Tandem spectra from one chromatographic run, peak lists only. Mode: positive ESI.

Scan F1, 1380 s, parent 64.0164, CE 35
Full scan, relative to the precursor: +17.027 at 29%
51.955 | 999

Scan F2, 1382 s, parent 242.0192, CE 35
174.993 | 66; 182.037 | 53; 194.986 | 225; 195.988 | 999; 212.001 | 73; 212.987 | 81; 212.998 | 181; 213.989 | 316; 213.998 | 874; 214.145 | 624; 214.157 | 90; 218.966 | 510; 219.004 | 504; 231.999 | 92; 236.947 | 98; 236.968 | 226; 237.003 | 90; 237.016 | 306

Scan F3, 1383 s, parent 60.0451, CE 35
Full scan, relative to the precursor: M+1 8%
60.045 | 999; 60.081 | 9

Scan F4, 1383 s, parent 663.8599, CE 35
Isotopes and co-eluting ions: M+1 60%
71.972 | 230; 79.925 | 220; 113.116 | 219; 155.825 | 240; 161.130 | 213; 202.191 | 231; 239.206 | 257; 250.253 | 250; 288.927 | 999; 306.917 | 252; 306.937 | 724; 314.297 | 272; 314.320 | 219; 377.879 | 265; 394.917 | 334; 422.101 | 250; 574.581 | 249; 658.287 | 282

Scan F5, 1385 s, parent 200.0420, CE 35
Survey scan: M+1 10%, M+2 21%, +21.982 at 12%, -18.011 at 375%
132.966 | 202; 134.013 | 71; 134.999 | 129; 135.992 | 100; 136.000 | 583; 150.976 | 417; 152.974 | 131; 153.010 | 121; 154.010 | 719; 158.015 | 119; 159.016 | 648; 168.987 | 89; 176.025 | 107; 176.951 | 95; 176.980 | 333; 177.026 | 999; 192.989 | 60; 194.987 | 507

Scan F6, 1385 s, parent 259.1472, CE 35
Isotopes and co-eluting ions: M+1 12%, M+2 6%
93.859 | 68; 105.103 | 74; 165.139 | 79; 173.993 | 123; 191.957 | 113; 194.978 | 156; 209.968 | 274; 212.962 | 168; 212.976 | 556; 212.988 | 999; 217.832 | 414; 217.993 | 109; 230.999 | 268; 235.971 | 144; 235.992 | 389; 236.004 | 475; 253.980 | 136; 254.014 | 83

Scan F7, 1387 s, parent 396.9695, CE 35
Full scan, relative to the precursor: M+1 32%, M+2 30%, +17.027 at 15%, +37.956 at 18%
73.086 | 107; 75.898 | 115; 79.893 | 123; 101.100 | 116; 192.989 | 469; 210.999 | 270; 211.864 | 110; 214.224 | 437; 214.237 | 999; 216.005 | 354; 234.016 | 189; 234.064 | 127; 239.022 | 130; 243.062 | 115; 244.830 | 118; 274.960 | 110; 326.886 | 188; 370.899 | 300

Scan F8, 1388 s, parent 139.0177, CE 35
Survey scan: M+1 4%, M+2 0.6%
51.941 | 121; 56.966 | 999; 64.887 | 138; 83.896 | 141; 97.992 | 237; 116.002 | 376; 134.013 | 405

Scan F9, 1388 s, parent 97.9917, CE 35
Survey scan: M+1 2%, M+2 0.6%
56.966 | 999; 74.976 | 11

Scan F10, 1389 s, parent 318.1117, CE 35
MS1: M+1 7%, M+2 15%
128.056 | 57; 201.007 | 65; 217.176 | 87; 219.017 | 111; 230.033 | 116; 248.044 | 404; 254.033 | 229; 268.049 | 74; 270.064 | 217; 272.043 | 126; 272.080 | 185; 286.060 | 66; 288.075 | 184; 290.090 | 757; 294.937 | 54; 295.096 | 678; 313.106 | 999; 318.113 | 71

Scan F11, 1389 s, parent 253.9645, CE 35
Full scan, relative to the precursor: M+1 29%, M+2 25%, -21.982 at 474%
94.006 | 31; 113.103 | 32; 212.938 | 956; 226.987 | 39; 230.949 | 999; 248.947 | 476; 253.965 | 118

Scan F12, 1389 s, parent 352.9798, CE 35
70.080 | 157; 72.985 | 197; 72.988 | 127; 72.993 | 139; 73.022 | 124; 74.941 | 136; 98.088 | 123; 123.104 | 113; 192.989 | 999; 196.221 | 117; 204.120 | 128; 211.000 | 983; 216.006 | 939; 234.016 | 551; 239.021 | 271; 320.049 | 135; 326.884 | 186; 334.834 | 130

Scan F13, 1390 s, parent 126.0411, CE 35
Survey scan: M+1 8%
69.976 | 99; 84.960 | 148; 85.051 | 215; 100.025 | 87; 101.025 | 929; 102.022 | 999; 102.971 | 95; 103.019 | 110; 103.026 | 753; 118.035 | 197; 119.036 | 505; 120.014 | 149; 120.033 | 692; 121.015 | 939; 121.030 | 159; 121.036 | 653

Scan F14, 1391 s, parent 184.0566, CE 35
100.025 | 115; 117.051 | 464; 118.035 | 233; 119.988 | 105; 135.062 | 404; 136.045 | 322; 136.997 | 329; 137.997 | 976; 143.030 | 240; 143.048 | 85; 155.007 | 354; 156.008 | 999; 161.013 | 329; 161.041 | 702; 161.059 | 182; 178.023 | 119; 179.024 | 459; 179.051 | 291

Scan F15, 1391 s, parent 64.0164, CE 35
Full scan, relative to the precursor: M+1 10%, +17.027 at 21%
50.484 | 999

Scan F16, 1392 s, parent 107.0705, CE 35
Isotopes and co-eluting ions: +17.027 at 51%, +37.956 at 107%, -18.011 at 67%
65.037 | 663; 70.080 | 592; 91.055 | 999

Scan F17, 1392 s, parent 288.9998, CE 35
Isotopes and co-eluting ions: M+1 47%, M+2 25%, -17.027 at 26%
138.048 | 999; 257.324 | 928; 271.981 | 939

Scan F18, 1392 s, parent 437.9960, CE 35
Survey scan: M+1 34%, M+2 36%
65.024 | 113; 65.047 | 131; 148.158 | 151; 172.136 | 113; 193.901 | 127; 214.254 | 634; 214.267 | 999; 232.133 | 127; 241.818 | 121; 274.959 | 668; 344.884 | 172; 360.867 | 149

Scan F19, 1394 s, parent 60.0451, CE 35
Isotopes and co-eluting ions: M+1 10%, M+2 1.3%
60.045 | 999; 60.081 | 7

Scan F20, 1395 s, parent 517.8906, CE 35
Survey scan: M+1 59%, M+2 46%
53.004 | 268; 55.054 | 271; 60.010 | 269; 73.981 | 299; 82.024 | 310; 82.062 | 316; 89.026 | 331; 89.105 | 265; 240.147 | 315; 266.958 | 999; 292.948 | 754; 310.959 | 387; 342.826 | 354; 364.652 | 350; 444.126 | 340

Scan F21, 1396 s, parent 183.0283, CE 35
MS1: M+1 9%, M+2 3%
118.986 | 29; 134.999 | 22; 135.992 | 14; 136.000 | 40; 136.996 | 790; 139.001 | 11; 142.052 | 14; 153.009 | 31; 154.010 | 47; 155.007 | 999; 160.012 | 279; 160.062 | 18; 176.025 | 11; 177.026 | 16; 178.023 | 449; 183.028 | 18

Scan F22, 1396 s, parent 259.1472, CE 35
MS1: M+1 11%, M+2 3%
57.908 | 86; 64.953 | 102; 191.957 | 195; 194.978 | 234; 209.968 | 308; 211.253 | 90; 212.976 | 482; 212.988 | 999; 218.107 | 80; 220.244 | 273; 230.933 | 183; 230.964 | 107; 230.999 | 218; 235.971 | 248; 235.992 | 463; 236.005 | 576; 253.979 | 146; 254.015 | 150

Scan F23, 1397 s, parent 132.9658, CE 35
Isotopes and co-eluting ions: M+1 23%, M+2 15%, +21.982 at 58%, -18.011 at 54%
72.081 | 999; 88.022 | 832; 107.915 | 555; 126.849 | 553

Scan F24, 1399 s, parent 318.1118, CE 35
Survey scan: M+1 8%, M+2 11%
128.055 | 47; 201.006 | 59; 215.022 | 162; 219.017 | 89; 230.033 | 146; 248.044 | 481; 254.033 | 211; 268.049 | 96; 270.064 | 209; 272.044 | 148; 272.080 | 178; 286.059 | 70; 288.075 | 189; 290.090 | 710; 294.937 | 38; 295.096 | 682; 313.106 | 999; 318.111 | 77

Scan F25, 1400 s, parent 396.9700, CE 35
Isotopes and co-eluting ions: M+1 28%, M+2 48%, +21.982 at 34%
85.931 | 333; 101.138 | 300; 192.989 | 873; 211.000 | 675; 216.005 | 999; 234.016 | 409; 271.317 | 377; 274.960 | 391; 326.885 | 595; 332.379 | 338; 355.137 | 309; 370.874 | 315; 370.897 | 736

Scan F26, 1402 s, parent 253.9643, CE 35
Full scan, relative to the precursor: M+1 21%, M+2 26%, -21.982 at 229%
50.979 | 28; 70.028 | 31; 73.085 | 26; 95.104 | 27; 113.914 | 32; 128.954 | 40; 159.114 | 31; 171.201 | 31; 212.938 | 938; 215.818 | 248; 230.949 | 999; 232.294 | 30; 248.947 | 237; 253.964 | 92

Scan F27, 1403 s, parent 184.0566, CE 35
100.025 | 159; 117.051 | 539; 118.035 | 387; 119.987 | 105; 135.062 | 450; 136.046 | 411; 136.996 | 279; 137.997 | 757; 143.030 | 362; 143.048 | 156; 155.007 | 277; 156.008 | 999; 161.013 | 285; 161.041 | 868; 161.059 | 183; 178.023 | 100; 179.024 | 398; 179.051 | 354

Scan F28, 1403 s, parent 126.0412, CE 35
67.044 | 79; 72.916 | 76; 83.015 | 88; 84.960 | 182; 85.051 | 274; 92.906 | 73; 99.897 | 74; 100.025 | 101; 101.025 | 999; 102.022 | 743; 103.020 | 96; 103.026 | 659; 104.981 | 80; 119.036 | 693; 120.014 | 141; 120.033 | 550; 121.015 | 889; 121.036 | 328

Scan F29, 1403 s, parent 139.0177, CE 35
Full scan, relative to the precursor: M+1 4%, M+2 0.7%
56.966 | 999; 84.962 | 107; 97.992 | 297; 116.002 | 376; 121.042 | 107; 126.849 | 125; 127.134 | 108; 134.012 | 369

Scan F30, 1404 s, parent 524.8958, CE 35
60.055 | 274; 67.915 | 282; 72.989 | 260; 73.000 | 307; 73.026 | 235; 73.059 | 279; 82.997 | 253; 106.102 | 236; 128.953 | 335; 179.180 | 255; 218.183 | 999; 263.146 | 254; 272.964 | 264; 273.963 | 574; 278.795 | 254; 301.981 | 315

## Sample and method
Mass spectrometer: Q Exactive
Preparation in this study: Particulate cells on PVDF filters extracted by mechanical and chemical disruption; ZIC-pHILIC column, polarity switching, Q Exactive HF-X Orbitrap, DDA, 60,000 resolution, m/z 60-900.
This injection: setting: Puget Sound seawater, 8 m depth, summer; treatment: 13C7,15N-labelled homarine; method: HILIC positive mode DDA; material: marine particulate matter on filter; dose: 90 nM; time: 48 hours; latitude and longitude as deposited: 48.15 N, 123.01 W
Dataset: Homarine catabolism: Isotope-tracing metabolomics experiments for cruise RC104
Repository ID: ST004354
